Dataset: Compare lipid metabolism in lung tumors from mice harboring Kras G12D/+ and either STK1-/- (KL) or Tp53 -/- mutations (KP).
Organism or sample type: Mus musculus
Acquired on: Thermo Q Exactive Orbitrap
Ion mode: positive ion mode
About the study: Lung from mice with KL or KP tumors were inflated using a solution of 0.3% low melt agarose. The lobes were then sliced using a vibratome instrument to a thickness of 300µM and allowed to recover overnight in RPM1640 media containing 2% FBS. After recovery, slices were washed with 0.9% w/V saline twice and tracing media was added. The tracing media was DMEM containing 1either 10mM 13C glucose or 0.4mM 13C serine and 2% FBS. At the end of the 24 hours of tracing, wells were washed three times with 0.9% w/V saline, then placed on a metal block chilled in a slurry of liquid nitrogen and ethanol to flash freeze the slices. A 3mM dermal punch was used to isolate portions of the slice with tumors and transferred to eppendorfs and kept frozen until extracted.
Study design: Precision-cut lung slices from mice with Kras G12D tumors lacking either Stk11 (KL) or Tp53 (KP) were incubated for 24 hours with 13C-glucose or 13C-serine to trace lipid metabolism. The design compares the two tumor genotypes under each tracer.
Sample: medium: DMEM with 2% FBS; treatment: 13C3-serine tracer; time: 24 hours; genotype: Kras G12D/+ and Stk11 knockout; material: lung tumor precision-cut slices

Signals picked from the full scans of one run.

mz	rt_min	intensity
722.563	11.47	1.5e6
1453.100	11.47	1.3e6
676.491	11.47	6.1e5
897.584	11.48	2.2e6
637.555	11.48	2.1e6
1499.087	11.48	1.6e6
666.507	11.48	1.1e6
540.498	11.48	1.0e6
1522.085	11.48	7.9e5
1503.116	11.48	5.9e5
1474.084	11.49	4.5e6
841.568	11.49	3.7e6
688.528	11.49	2.1e6
1479.114	11.49	1.8e6
838.594	11.49	1.5e6
894.601	11.49	6.2e5
1582.141	11.49	9.4e5
784.565	11.49	6.9e5
920.600	11.49	6.2e5
831.592	11.49	5.8e5
1421.106	11.50	5.4e6
1426.136	11.50	2.0e6
636.497	11.50	1.8e6
818.593	11.50	1.6e6
1507.120	11.50	1.6e6
641.550	11.50	8.6e5
801.563	11.50	8.2e5
746.533	11.50	7.7e5
681.523	11.51	3.9e6
613.555	11.51	2.7e6
873.584	11.51	2.3e6
741.526	11.51	1.4e6
1394.112	11.51	9.8e5
712.526	11.52	4.1e6
776.580	11.52	3.3e6
1557.134	11.52	1.2e6
864.639	11.52	1.2e6
1534.139	11.52	1.1e6
1441.072	11.52	9.5e5
790.594	11.52	7.7e5
1431.090	11.52	6.5e5
796.548	11.53	2.5e6
814.595	11.53	2.0e6
685.566	11.53	6.2e5
1495.122	11.53	5.8e5
661.527	11.54	3.8e6
1561.103	11.54	3.4e6
802.535	11.54	2.1e6
1397.078	11.54	1.5e6
1539.109	11.54	1.0e6
682.562	11.55	3.9e6
865.580	11.55	2.1e6
1500.090	11.55	1.1e6
520.508	11.55	8.2e5
1498.083	11.56	2.0e6
882.606	11.56	2.0e6
768.574	11.56	1.6e6
1420.035	11.56	1.3e6
684.568	11.56	1.2e6
1536.100	11.56	5.8e6
1424.068	11.56	4.8e6
1560.100	11.56	3.4e6
1562.107	11.56	1.9e6
1572.113	11.56	1.4e6
1466.095	11.56	9.9e5
783.562	11.57	6.2e6
1434.052	11.57	3.8e6
744.494	11.57	2.3e6
683.565	11.57	1.3e6
711.117	11.57	1.0e6
765.585	11.58	9.9e5
711.122	11.58	8.0e5
772.548	11.59	1.5e6
883.609	11.60	1.4e6
1070.293	11.60	8.6e5
702.000	11.60	8.4e5
1571.112	11.61	7.9e5
714.541	11.62	4.2e6
1470.090	11.62	1.9e6
1444.037	11.63	3.9e6
1475.087	11.63	2.1e6
1370.023	11.63	1.9e6
670.480	11.63	1.7e6
887.563	11.63	1.1e6
1450.084	11.63	6.3e6
1483.095	11.63	5.2e6
766.595	11.63	3.2e6
906.790	11.63	1.2e6
788.522	11.64	3.9e6
655.566	11.64	2.8e6
720.495	11.64	2.8e6
704.523	11.64	2.7e6
836.543	11.64	2.2e6
932.622	11.64	1.8e6
921.773	11.64	1.7e6
915.595	11.64	1.2e6
725.557	11.64	1.1e6
929.836	11.64	1.0e6
1445.181	11.64	8.9e5
1563.118	11.64	8.7e5
